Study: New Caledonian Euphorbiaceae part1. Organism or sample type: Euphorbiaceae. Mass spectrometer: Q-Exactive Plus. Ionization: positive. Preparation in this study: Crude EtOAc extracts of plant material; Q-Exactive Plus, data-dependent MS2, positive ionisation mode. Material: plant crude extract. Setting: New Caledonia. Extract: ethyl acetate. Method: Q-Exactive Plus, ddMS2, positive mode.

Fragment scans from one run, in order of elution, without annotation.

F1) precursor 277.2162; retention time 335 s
Mass	Relative intensity
63.9999	0.04
64.0037	0.05
67.0549	0.31
69.0704	0.06
79.0547	0.27
81.0704	0.30
83.0860	0.08
91.0545	0.05
93.0703	0.42
95.0859	0.18
107.0858	0.29
109.1013	0.09
119.0856	0.06
121.1013	1.00
122.1046	0.04
133.1013	0.08
135.1168	0.51
147.1169	0.07
149.1324	0.12
159.1170	0.06
259.2043	0.05
277.2164	0.17

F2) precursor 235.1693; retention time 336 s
Mass	Relative intensity
57.0706	0.35
123.0442	0.02
179.1066	0.42
180.1100	0.02
219.1380	0.02
235.1691	1.00

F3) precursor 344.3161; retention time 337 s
Mass	Relative intensity
56.0500	0.05
57.0704	0.05
60.0450	1.00
64.0070	0.11
67.0548	0.04
69.0706	0.06
81.0702	0.06
83.0859	0.05
88.0761	0.66
95.0857	0.07
109.1013	0.05
252.2675	0.05
264.2684	0.06
270.2786	0.09
282.2789	0.35
300.2891	0.13

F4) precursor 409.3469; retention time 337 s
Mass	Relative intensity
81.0702	0.65
95.0858	1.00
107.0858	0.70
109.1015	0.65
119.0855	0.42
121.1013	0.67
123.1167	0.35
133.1010	0.45
135.1167	0.59
147.1167	0.38
149.1322	0.55
159.1166	0.31
161.1325	0.39
163.1481	0.44
173.1320	0.30
175.1480	0.43
177.1638	0.52
187.1484	0.51
189.1635	0.37
201.1637	0.35
203.1798	0.51
205.1586	0.31

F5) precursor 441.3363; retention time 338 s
Mass	Relative intensity
69.0703	0.24
81.0703	0.52
95.0859	0.93
107.0857	0.57
109.1013	0.55
119.0857	0.39
121.1011	0.49
123.1167	0.43
133.1013	0.37
135.1168	0.52
137.1322	0.27
147.1171	0.40
149.1326	0.37
159.1169	0.36
161.1323	0.47
163.1487	0.33
173.1325	0.35
175.1480	0.88
187.1482	0.24
189.1638	1.00
203.1790	0.27
395.3300	0.24

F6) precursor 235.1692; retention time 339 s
Mass	Relative intensity
57.0706	0.26
63.9648	0.31
69.0704	0.24
81.0704	0.15
93.0702	0.24
95.0859	0.28
107.0857	0.30
109.1011	0.12
119.0858	0.19
133.1012	0.30
135.0805	0.38
139.0752	0.14
147.0802	0.15
147.1167	0.13
153.0909	0.21
161.1320	0.17
165.0910	0.10
179.1065	0.38
189.1636	0.66
199.1479	0.27
217.1586	0.41
235.1690	1.00

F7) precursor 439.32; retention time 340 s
Mass	Relative intensity
69.0705	0.22
81.0703	0.39
93.0702	0.24
95.0858	1.00
105.0700	0.20
107.0858	0.71
109.1014	0.73
119.0856	0.42
121.1013	0.71
123.1168	0.25
133.1010	0.43
135.1167	0.44
137.1324	0.23
147.1167	0.38
149.1324	0.26
161.1324	0.34
163.1480	0.21
177.1635	0.26
187.1481	0.22
189.1635	0.59
191.1791	0.21
203.1793	0.41

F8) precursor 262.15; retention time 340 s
Mass	Relative intensity
63.9617	0.05
218.0932	0.02
231.1011	0.10
232.1090	0.40
233.1126	0.09
246.1247	0.04
262.1518	1.00

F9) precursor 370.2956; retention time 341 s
Mass	Relative intensity
60.0450	0.34
67.0547	0.07
69.0704	0.06
74.0605	0.94
81.0703	0.13
86.0606	0.05
93.0702	0.07
95.0858	0.12
107.0857	0.09
109.1014	0.07
116.0707	1.00
116.1070	0.13
121.1013	0.08
133.1011	0.06
135.1167	0.10
147.1168	0.07
149.1322	0.08
161.1322	0.06
163.1480	0.07
262.2525	0.06
280.2632	0.07
292.2623	0.08

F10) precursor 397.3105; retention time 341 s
Mass	Relative intensity
81.0704	0.15
93.0703	0.08
95.0859	0.30
105.0702	0.11
107.0859	0.17
109.1015	0.21
119.0857	0.17
121.1014	0.29
123.1170	0.14
133.1012	0.24
135.1168	0.26
137.1325	0.10
147.1168	0.69
149.1326	0.15
161.1325	1.00
163.1480	0.14
173.1326	0.08
187.1479	0.08
189.1637	0.16
191.1794	0.22
203.1795	0.19
217.1953	0.08

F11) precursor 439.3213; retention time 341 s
Mass	Relative intensity
69.0705	0.19
81.0704	0.42
85.0653	0.20
93.0703	0.23
95.0859	1.00
105.0702	0.20
107.0858	0.76
109.1014	0.61
119.0857	0.37
121.1013	0.75
123.1169	0.24
133.1012	0.43
135.1168	0.36
137.1324	0.22
147.1168	0.39
149.1325	0.20
161.1325	0.27
163.1482	0.20
177.1638	0.31
185.1324	0.22
189.1638	0.58
203.1794	0.40

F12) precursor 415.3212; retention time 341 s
Mass	Relative intensity
81.0705	0.25
93.0702	0.18
95.0858	0.54
105.0700	0.15
107.0857	0.38
109.1011	0.43
119.0854	0.34
121.1014	0.56
123.1171	0.13
133.1010	0.33
135.1167	0.42
147.1167	0.91
149.1324	0.41
159.1165	0.12
161.1323	1.00
163.1478	0.44
175.1479	0.16
179.1431	0.32
187.1477	0.11
189.1635	0.27
191.1792	0.41
203.1797	0.33

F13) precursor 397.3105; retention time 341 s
Mass	Relative intensity
81.0703	0.16
93.0702	0.11
95.0858	0.35
105.0701	0.13
107.0857	0.21
109.1014	0.25
119.0856	0.19
121.1012	0.34
123.1169	0.13
133.1011	0.26
135.1167	0.27
137.1324	0.10
147.1167	0.76
148.1201	0.14
149.1324	0.14
161.1323	1.00
162.1357	0.20
163.1482	0.11
175.1479	0.08
189.1637	0.13
191.1792	0.22
203.1792	0.19

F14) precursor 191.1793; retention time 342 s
Mass	Relative intensity
55.0550	0.09
57.0707	0.05
64.0597	0.06
64.0635	0.04
67.0550	0.05
69.0706	0.27
81.0705	0.13
83.0861	0.16
93.0704	0.25
95.0860	0.77
97.1017	0.11
107.0859	0.45
109.1016	0.40
121.1015	0.85
122.1048	0.06
123.1170	0.07
135.1170	0.73
136.1199	0.04
149.1327	0.18
191.1796	1.00

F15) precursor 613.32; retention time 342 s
Mass	Relative intensity
175.9860	0.04
423.2192	0.05
425.2352	0.10
451.2272	0.13
469.2266	0.04
487.2350	0.06
503.2309	0.08
513.2139	0.15
514.2208	0.08
529.2457	0.19
531.2643	0.55
532.2667	0.08
547.2570	0.47
548.2643	0.07
549.2729	1.00
550.2786	0.12

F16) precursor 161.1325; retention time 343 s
Mass	Relative intensity
67.0549	0.04
69.0705	0.04
78.9311	0.09
81.0704	0.07
91.0546	0.09
93.0703	0.07
95.0858	0.03
105.0702	0.51
111.9685	0.04
119.0857	0.45
119.9573	0.25
133.1012	0.74
134.1044	0.03
137.9674	0.05
161.1325	1.00

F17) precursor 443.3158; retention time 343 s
Mass	Relative intensity
57.0706	0.11
64.0454	0.10
67.0550	0.08
69.0705	0.15
81.0704	0.64
83.0861	0.11
95.0859	1.00
107.0859	0.11
109.1015	0.50
121.1013	0.17
123.1170	0.45
133.1009	0.07
135.1168	0.14
137.1325	0.98
147.1173	0.07
149.1327	0.10
161.1324	0.09
163.1478	0.07
173.1327	0.08
191.1792	0.09
217.1224	0.13
263.1283	0.08

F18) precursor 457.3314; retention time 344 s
Mass	Relative intensity
64.0063	0.27
64.0101	0.25
81.0703	0.52
95.0858	1.00
107.0858	0.51
109.1014	0.74
119.0855	0.27
121.1013	0.72
123.1170	0.36
127.1118	0.22
133.1013	0.33
135.1168	0.42
137.1323	0.43
147.1172	0.28
149.1327	0.23
159.1170	0.21
161.1325	0.21
173.1323	0.35
177.1636	0.47
185.1318	0.24
187.1487	0.32
199.1483	0.20

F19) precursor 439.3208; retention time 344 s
Mass	Relative intensity
64.0055	0.26
69.0703	0.24
81.0703	0.38
93.0703	0.24
95.0859	1.00
105.0701	0.23
107.0857	0.79
109.1013	0.65
119.0856	0.40
121.1012	0.67
123.1169	0.29
133.1011	0.46
135.1169	0.41
147.1167	0.36
149.1324	0.26
159.1168	0.24
161.1324	0.37
175.1477	0.25
177.1639	0.28
185.1329	0.25
189.1635	0.60
203.1796	0.48

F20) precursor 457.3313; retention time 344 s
Mass	Relative intensity
63.9928	0.51
81.0703	0.48
95.0858	1.00
107.0859	0.51
109.1014	0.85
119.0857	0.34
121.1012	0.77
123.1172	0.31
133.1011	0.40
135.1167	0.43
137.1325	0.40
147.1167	0.59
149.1322	0.36
159.1162	0.31
161.1325	0.30
173.1324	0.30
177.1638	0.44
185.1326	0.26
187.1481	0.58
189.1634	0.28
191.1790	0.41
205.1583	0.28

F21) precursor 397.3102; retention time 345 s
Mass	Relative intensity
64.0706	0.08
81.0703	0.13
93.0703	0.08
95.0858	0.29
105.0700	0.12
107.0857	0.13
109.1014	0.19
119.0855	0.16
121.1012	0.30
123.1168	0.10
133.1011	0.21
135.1167	0.22
137.1325	0.09
147.1166	0.65
149.1320	0.12
161.1323	1.00
163.1480	0.09
175.1483	0.08
187.1477	0.07
189.1631	0.11
191.1792	0.23
203.1795	0.16

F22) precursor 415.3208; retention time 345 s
Mass	Relative intensity
65.9404	0.15
69.0702	0.15
81.0703	0.65
83.0858	0.15
95.0858	0.90
107.0856	0.32
109.1013	0.61
119.0856	0.25
121.1012	0.49
123.1169	0.40
133.1012	0.27
135.1168	0.38
137.1324	0.90
147.1168	0.57
149.1324	0.44
161.1324	1.00
163.1480	0.28
173.1326	0.25
175.1481	0.15
179.1431	0.25
191.1793	0.32
203.1787	0.35

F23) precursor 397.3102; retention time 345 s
Mass	Relative intensity
81.0702	0.15
93.0702	0.10
95.0858	0.26
105.0702	0.12
107.0857	0.17
109.1013	0.19
119.0855	0.19
121.1012	0.28
123.1166	0.10
133.1011	0.23
135.1167	0.23
137.1323	0.09
147.1166	0.65
148.1198	0.11
149.1324	0.14
161.1322	1.00
162.1354	0.19
163.1481	0.10
175.1479	0.09
189.1636	0.12
191.1792	0.23
203.1792	0.14

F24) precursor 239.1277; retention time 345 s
Mass	Relative intensity
151.0751	0.17
165.0911	0.05
168.0783	0.05
169.0858	0.05
179.0699	0.09
189.0908	0.06
190.0986	0.09
193.1221	0.50
206.0936	1.00
207.0971	0.08
221.1169	0.90
222.1199	0.07
239.1266	0.09

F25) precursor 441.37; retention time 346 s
Mass	Relative intensity
81.0702	0.59
93.0703	0.29
95.0858	1.00
107.0857	0.54
109.1013	0.64
119.0856	0.35
121.1012	0.70
123.1166	0.35
133.1008	0.33
135.1166	0.55
137.1324	0.38
145.1015	0.25
147.1167	0.32
149.1322	0.37
159.1167	0.27
161.1323	0.36
163.1483	0.25
173.1324	0.28
175.1480	0.29
187.1475	0.30
191.1793	0.52
203.1796	0.27

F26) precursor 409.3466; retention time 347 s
Mass	Relative intensity
81.0703	0.27
93.0702	0.20
95.0858	0.73
105.0701	0.19
107.0857	0.52
109.1014	0.41
119.0856	0.22
121.1012	0.52
133.1011	0.26
135.1167	0.30
147.1167	0.31
149.1323	0.60
161.1325	0.19
163.1118	0.16
163.1478	0.37
175.1480	0.43
177.1636	0.73
187.1478	0.22
189.1635	0.33
201.1635	0.16
203.1793	1.00
205.1584	0.53

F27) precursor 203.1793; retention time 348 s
Mass	Relative intensity
55.0549	0.06
67.0548	0.04
69.0704	0.12
81.0703	0.15
83.0860	0.04
91.0545	0.07
93.0702	0.10
95.0859	0.34
105.0701	0.34
107.0857	0.19
109.1014	0.30
119.0856	0.33
121.1013	0.12
123.1170	0.06
133.1011	1.00
134.1044	0.06
135.1166	0.05
147.1167	0.54
161.1323	0.24
175.1478	0.11
203.1794	0.77

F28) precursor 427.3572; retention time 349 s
Mass	Relative intensity
81.0704	0.48
95.0859	1.00
105.0702	0.35
107.0858	0.65
109.1015	0.75
119.0858	0.41
121.1013	0.82
123.1170	0.31
133.1014	0.48
135.1168	0.57
147.1167	0.49
149.1324	0.61
161.1326	0.47
163.1481	0.57
175.1482	0.71
177.1638	0.63
187.1482	0.33
189.1637	0.71
190.1714	0.37
191.1797	0.34
201.1637	0.29
203.1795	1.00

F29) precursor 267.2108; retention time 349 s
Mass	Relative intensity
81.0704	0.08
95.0859	0.07
109.1015	0.07
123.1170	0.22
131.0856	1.00
143.0857	0.05
145.1011	0.08
157.1012	0.08
159.1168	0.05
169.1012	0.05
171.1169	0.08
183.1169	0.09
197.1325	0.09
211.1481	0.07
267.2108	0.13

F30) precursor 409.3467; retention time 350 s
Mass	Relative intensity
81.0703	0.28
93.0702	0.20
95.0858	0.73
105.0699	0.20
107.0857	0.55
109.1013	0.41
119.0856	0.24
121.1012	0.52
123.1168	0.19
133.1012	0.29
135.1165	0.27
147.1166	0.29
149.1323	0.70
161.1323	0.25
163.1113	0.22
163.1479	0.45
175.1480	0.41
177.1636	0.76
187.1480	0.35
189.1636	0.32
203.1793	1.00
205.1586	0.57

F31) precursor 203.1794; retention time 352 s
Mass	Relative intensity
55.0548	0.08
69.0704	0.09
81.0704	0.22
83.0859	0.04
84.9601	0.15
91.0541	0.06
93.0702	0.09
95.0859	0.50
105.0701	0.41
107.0856	0.29
109.1014	0.40
116.9518	0.08
119.0855	0.34
121.1013	0.18
123.1172	0.06
133.1011	0.98
147.1167	0.70
161.0955	0.12
161.1323	0.25
175.1479	0.10
185.0963	0.07
203.1793	1.00

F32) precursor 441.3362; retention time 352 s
Mass	Relative intensity
81.0703	0.45
93.0702	0.30
95.0859	0.74
107.0858	0.52
109.1014	0.62
119.0855	0.45
121.1012	0.63
123.1170	0.31
133.1013	0.50
135.1167	0.50
145.1013	0.48
147.1167	0.57
149.1323	0.37
159.1167	0.70
161.1324	1.00
163.1480	0.34
173.1322	0.35
175.1479	0.45
187.1480	0.35
189.1635	0.69
205.1588	0.33
367.2993	0.24

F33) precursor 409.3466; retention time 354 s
Mass	Relative intensity
81.0703	0.39
93.0703	0.27
95.0859	1.00
105.0700	0.20
107.0857	0.96
109.1013	0.58
119.0856	0.32
121.1013	0.64
123.1169	0.20
133.1011	0.40
135.1167	0.44
147.1168	0.33
149.1324	0.60
161.1322	0.26
163.1115	0.22
163.1481	0.34
175.1481	0.47
177.1636	1.00
187.1479	0.36
189.1636	0.48
203.1792	0.71
205.1586	0.87

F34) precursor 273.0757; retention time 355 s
Mass	Relative intensity
244.0687	0.12
258.0521	1.00
259.0557	0.06
273.0756	0.72

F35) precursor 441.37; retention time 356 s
Mass	Relative intensity
69.0704	0.21
81.0703	0.56
93.0703	0.23
95.0859	1.00
107.0858	0.55
109.1013	0.73
119.0856	0.42
121.1012	0.46
123.1169	0.40
133.1011	0.36
135.1167	0.47
137.1325	0.22
147.1166	0.42
149.1322	0.36
159.1166	0.28
161.1322	0.41
163.1479	0.23
173.1323	0.24
175.1484	0.29
187.1485	0.24
189.1639	0.33
191.1794	0.22

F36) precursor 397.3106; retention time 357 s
Mass	Relative intensity
69.0705	0.18
81.0703	0.68
83.0860	0.16
93.0703	0.16
95.0859	1.00
105.0701	0.15
107.0858	0.26
109.1014	0.57
119.0856	0.21
121.1013	0.38
123.1169	0.59
131.0854	0.13
133.1012	0.30
135.1168	0.34
137.1324	0.85
147.1167	0.75
149.1325	0.22
159.1164	0.17
161.1324	0.62
173.1323	0.30
191.1788	0.18
203.1790	0.22

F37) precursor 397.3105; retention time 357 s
Mass	Relative intensity
69.0704	0.15
81.0704	0.40
93.0701	0.14
95.0859	0.63
105.0701	0.17
107.0858	0.25
109.1014	0.41
119.0856	0.25
121.1013	0.40
123.1170	0.30
133.1012	0.33
135.1168	0.34
137.1324	0.37
147.1167	1.00
148.1201	0.17
149.1324	0.24
159.1169	0.13
161.1324	0.81
162.1358	0.16
173.1323	0.17
191.1794	0.22
203.1794	0.25

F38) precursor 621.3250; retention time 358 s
Mass	Relative intensity
203.0524	1.00
217.1594	0.04
225.1096	0.19
419.2036	0.44
420.2099	0.04
441.2609	0.27
621.3224	0.10

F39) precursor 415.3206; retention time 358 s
Mass	Relative intensity
81.0704	0.14
93.0702	0.13
95.0858	0.44
107.0858	0.29
109.1014	0.28
119.0857	0.26
121.1012	0.45
123.1171	0.18
133.1011	0.36
135.1165	0.49
147.1167	0.93
149.1324	0.38
161.1322	1.00
163.1480	0.42
173.1327	0.11
175.1481	0.14
179.1425	0.32
189.1637	0.42
191.1792	0.41
193.1220	0.12
203.1793	0.36
217.1943	0.12

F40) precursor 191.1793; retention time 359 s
Mass	Relative intensity
55.0548	0.09
57.0705	0.04
67.0549	0.05
69.0704	0.29
79.0547	0.05
81.0703	0.12
83.0860	0.18
93.0702	0.24
95.0858	0.75
97.1014	0.12
105.9631	0.04
107.0857	0.43
109.1013	0.44
121.1012	0.90
123.1169	0.08
135.1167	0.71
136.1201	0.04
149.1324	0.22
163.1477	0.04
191.1793	1.00

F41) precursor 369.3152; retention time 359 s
Mass	Relative intensity
67.0548	0.14
69.0704	0.12
81.0703	0.50
93.0702	0.36
95.0858	0.48
105.0701	0.22
107.0857	0.72
109.1014	0.33
119.0856	0.25
121.1012	0.48
123.1169	0.20
133.1011	0.43
135.1167	1.00
145.1012	0.18
147.1167	0.60
149.1323	0.88
159.1167	0.11
161.1323	0.89
163.1479	0.91
175.1480	0.15
189.1637	0.37
369.3149	0.20

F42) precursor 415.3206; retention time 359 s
Mass	Relative intensity
81.0703	0.20
93.0700	0.14
95.0858	0.42
105.0698	0.14
107.0858	0.38
109.1013	0.37
119.0855	0.29
121.1013	0.47
123.1167	0.14
133.1011	0.37
135.1167	0.47
147.1166	1.00
148.1202	0.19
149.1323	0.42
161.1323	0.97
162.1358	0.28
163.1478	0.37
175.1477	0.16
179.1428	0.31
189.1635	0.40
191.1792	0.40
203.1790	0.39

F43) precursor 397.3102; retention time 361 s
Mass	Relative intensity
81.0703	0.20
93.0702	0.09
95.0859	0.36
105.0701	0.13
107.0857	0.17
109.1014	0.23
119.0857	0.18
121.1013	0.30
123.1169	0.16
133.1011	0.24
135.1168	0.28
137.1326	0.19
147.1167	0.66
148.1201	0.09
149.1324	0.13
161.1324	1.00
162.1357	0.18
163.1479	0.12
173.1323	0.10
189.1637	0.14
191.1793	0.21
203.1792	0.15

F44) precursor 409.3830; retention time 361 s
Mass	Relative intensity
69.0705	0.32
81.0703	0.52
93.0702	0.19
95.0859	1.00
107.0858	0.51
109.1014	0.76
119.0858	0.22
121.1013	0.55
123.1169	0.42
133.1012	0.23
135.1167	0.44
147.1169	0.26
149.1324	0.55
161.1323	0.28
163.1480	0.42
175.1479	0.22
177.1636	0.26
189.1636	0.29
191.1792	0.43
203.1794	0.35
257.2259	0.20
409.3837	0.20

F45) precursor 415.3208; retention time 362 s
Mass	Relative intensity
65.9001	0.23
81.0702	0.36
95.0859	0.65
105.0700	0.14
107.0855	0.49
109.1014	0.67
119.0853	0.34
121.1012	0.76
123.1168	0.39
133.1013	0.50
135.1166	0.53
147.1167	0.88
149.1324	0.39
159.1169	0.13
161.1324	1.00
163.1479	0.36
173.1322	0.26
175.1480	0.28
179.1431	0.37
189.1634	0.31
191.1792	0.32
203.1789	0.27

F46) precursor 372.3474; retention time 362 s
Mass	Relative intensity
56.0501	0.06
57.0706	0.06
60.0450	1.00
71.0861	0.05
74.0605	0.22
81.0703	0.06
83.0859	0.06
95.0858	0.06
116.0707	0.22
116.1071	0.46
252.2683	0.04
264.2684	0.07
270.2790	0.08
282.2787	0.32
283.2608	0.10
300.2893	0.14

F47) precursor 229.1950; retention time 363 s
Mass	Relative intensity
81.0703	0.08
93.0702	0.06
95.0859	0.09
105.0701	0.04
107.0858	0.10
109.1013	0.08
119.0856	0.10
121.1013	0.14
123.1169	0.03
131.0855	0.10
133.1011	0.09
135.1170	0.07
145.1010	0.20
147.1167	0.17
159.1167	0.58
160.1202	0.04
161.1321	0.03
173.1324	0.53
174.1361	0.04
187.1479	0.17
201.1635	0.08
229.1950	1.00

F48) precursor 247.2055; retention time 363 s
Mass	Relative intensity
63.8910	0.13
81.0703	0.16
93.0702	0.14
95.0859	0.49
105.0701	0.15
107.0857	0.32
109.1014	0.24
111.0807	0.16
119.0856	0.30
121.1013	0.27
123.0805	0.89
133.1012	0.25
135.1169	0.19
137.0960	0.14
145.1011	0.15
147.1168	0.13
159.1167	0.49
173.1324	0.64
175.1480	0.79
187.1480	0.19
229.1949	1.00
247.2055	0.53

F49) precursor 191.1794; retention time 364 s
Mass	Relative intensity
55.0549	0.15
57.0704	0.05
64.0431	0.09
67.0548	0.11
69.0704	0.26
79.0546	0.12
81.0703	0.54
83.0860	0.21
93.0702	0.39
95.0858	0.97
97.1015	0.17
107.0857	0.52
109.1013	0.84
110.1048	0.04
111.1169	0.04
121.1012	0.86
123.1171	0.14
135.1167	1.00
136.1200	0.05
149.1323	0.32
163.1482	0.06
191.1793	0.87

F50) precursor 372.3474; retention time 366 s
Mass	Relative intensity
57.0704	0.04
60.0450	0.32
63.9667	0.06
116.1071	0.15
282.2787	0.10
283.2628	1.00
284.2665	0.06
300.2891	0.05
310.3106	0.04

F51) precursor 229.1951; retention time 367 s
Mass	Relative intensity
64.0364	0.08
64.0402	0.04
81.0703	0.08
93.0703	0.07
95.0858	0.13
105.0701	0.04
107.0858	0.12
109.1013	0.09
119.0858	0.12
121.1013	0.15
131.0856	0.13
133.1012	0.11
135.1170	0.09
145.1012	0.20
147.1166	0.17
159.1166	0.59
160.1204	0.05
173.1324	0.56
174.1364	0.05
187.1478	0.15
201.1638	0.10
229.1949	1.00

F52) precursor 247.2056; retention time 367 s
Mass	Relative intensity
79.0546	0.13
81.0703	0.30
93.0704	0.25
95.0858	0.55
105.0702	0.22
107.0858	0.45
109.1013	0.29
119.0855	0.33
121.1013	0.67
123.0805	0.65
133.1010	0.26
135.1168	0.39
145.1011	0.15
147.1165	0.19
149.1326	0.16
159.1168	0.47
163.1478	0.19
173.1326	0.61
175.1480	0.80
201.1638	0.14
229.1949	1.00
247.2061	0.42

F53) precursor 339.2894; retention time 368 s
Mass	Relative intensity
55.0549	0.58
57.0342	0.38
57.0706	0.46
67.0549	0.42
69.0705	1.00
71.0861	0.25
79.0548	0.13
81.0704	0.56
83.0860	0.77
85.1016	0.12
93.0703	0.25
95.0859	0.72
97.0653	0.15
97.1015	0.49
107.0857	0.22
109.1013	0.35
111.0808	0.10
111.1170	0.14
121.1012	0.38
123.1169	0.13
135.1168	0.27
149.1324	0.11

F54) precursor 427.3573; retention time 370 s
Mass	Relative intensity
69.0704	0.59
81.0703	0.51
93.0702	0.28
95.0858	1.00
107.0857	0.55
109.1013	0.70
111.0806	0.28
111.1170	0.29
119.0856	0.40
121.1012	0.56
123.1168	0.37
133.1012	0.35
135.1167	0.49
137.1324	0.25
147.1167	0.40
149.1324	0.30
159.1166	0.26
161.1324	0.45
163.1479	0.24
173.1326	0.25
175.1479	0.27
187.1479	0.27

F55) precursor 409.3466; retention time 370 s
Mass	Relative intensity
69.0704	0.44
81.0703	0.44
93.0702	0.26
95.0858	1.00
107.0857	0.70
109.1014	0.75
119.0855	0.45
121.1012	0.64
123.1168	0.31
133.1012	0.40
135.1168	0.51
147.1166	0.39
149.1325	0.45
159.1168	0.29
161.1323	0.58
163.1479	0.43
173.1324	0.30
175.1481	0.54
177.1637	0.46
187.1481	0.44
189.1638	0.35
203.1794	0.61

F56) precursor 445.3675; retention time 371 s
Mass	Relative intensity
69.0705	0.33
81.0704	0.58
83.0860	0.30
93.0702	0.30
95.0859	1.00
107.0858	0.62
109.1013	0.77
119.0856	0.38
121.1013	0.64
123.1168	0.47
133.1011	0.46
135.1168	0.60
137.1324	0.23
147.1166	0.41
149.1320	0.41
159.1163	0.30
161.1326	0.37
163.1483	0.29
173.1319	0.31
175.1482	0.38
187.1479	0.29
189.1635	0.25

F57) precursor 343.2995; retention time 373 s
Mass	Relative intensity
69.0703	0.25
81.0703	0.66
85.0652	0.27
93.0702	0.23
95.0858	1.00
107.0858	0.48
109.1014	0.83
119.0855	0.25
121.1012	0.46
123.1169	0.52
133.1011	0.29
135.1167	0.46
137.1325	0.47
147.1169	0.31
149.1324	0.39
161.1326	0.32
163.1481	0.30
175.1479	0.23
187.1478	0.31
189.1626	0.20
240.2320	0.25
325.2887	0.35

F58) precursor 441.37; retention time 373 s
Mass	Relative intensity
69.0704	0.28
81.0704	0.53
93.0703	0.23
95.0858	1.00
107.0859	0.55
109.1014	0.88
119.0857	0.35
121.1013	0.61
123.1171	0.46
133.1012	0.35
135.1169	0.60
137.1325	0.35
147.1169	0.30
149.1325	0.40
159.1169	0.29
161.1326	0.45
173.1325	0.25
175.1483	0.24
187.1482	0.28
189.1636	0.31
191.1792	0.25
203.1796	0.26

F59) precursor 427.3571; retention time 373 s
Mass	Relative intensity
69.0704	0.50
81.0703	0.51
83.0858	0.25
93.0701	0.27
95.0858	1.00
107.0857	0.54
109.1013	0.82
119.0855	0.48
121.1013	0.61
123.1168	0.37
133.1008	0.44
135.1165	0.47
137.1321	0.27
147.1166	0.38
149.1326	0.36
161.1324	0.36
163.1475	0.30
173.1324	0.32
175.1481	0.27
187.1480	0.25
189.1634	0.23
191.1792	0.26

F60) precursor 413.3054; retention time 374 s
Mass	Relative intensity
81.0703	0.17
93.0702	0.10
95.0857	0.24
105.0700	0.09
107.0858	0.13
109.1013	0.18
119.0853	0.18
121.1009	0.18
133.1012	0.25
135.1168	0.20
145.1010	0.18
147.1166	0.36
149.1322	0.20
159.1165	0.11
161.1322	1.00
163.1479	0.11
187.1476	0.10
189.1635	0.10
203.1798	0.08
205.1581	0.19
219.1733	0.09
367.3002	0.13

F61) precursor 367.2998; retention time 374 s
Mass	Relative intensity
67.0548	0.07
81.0703	0.25
91.0546	0.09
93.0702	0.18
95.0859	0.17
105.0701	0.18
107.0858	0.18
109.1012	0.10
119.0856	0.20
121.1012	0.15
123.1168	0.07
133.1010	0.34
135.0803	0.42
135.1168	0.21
145.1008	0.10
147.1167	0.18
149.1323	0.36
161.0967	0.10
161.1323	1.00
175.1114	0.28
203.1429	0.14
205.1579	0.08

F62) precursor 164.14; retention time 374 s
Mass	Relative intensity
72.9377	0.17
90.9481	0.08
107.0858	0.03
113.9639	0.64
131.9743	0.18
164.1433	1.00

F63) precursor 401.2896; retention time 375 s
Mass	Relative intensity
55.0548	0.09
57.0705	1.00
64.0124	0.17
67.0548	0.23
69.0341	0.08
69.0705	0.21
71.0861	0.90
81.0339	0.09
81.0704	0.46
83.0860	0.35
85.1016	0.64
95.0858	0.72
97.0287	0.90
97.1014	0.20
99.0443	0.18
109.0286	0.09
109.1013	0.41
123.1168	0.17
127.0389	0.16
137.1324	0.07
264.2687	0.06
283.2625	0.33
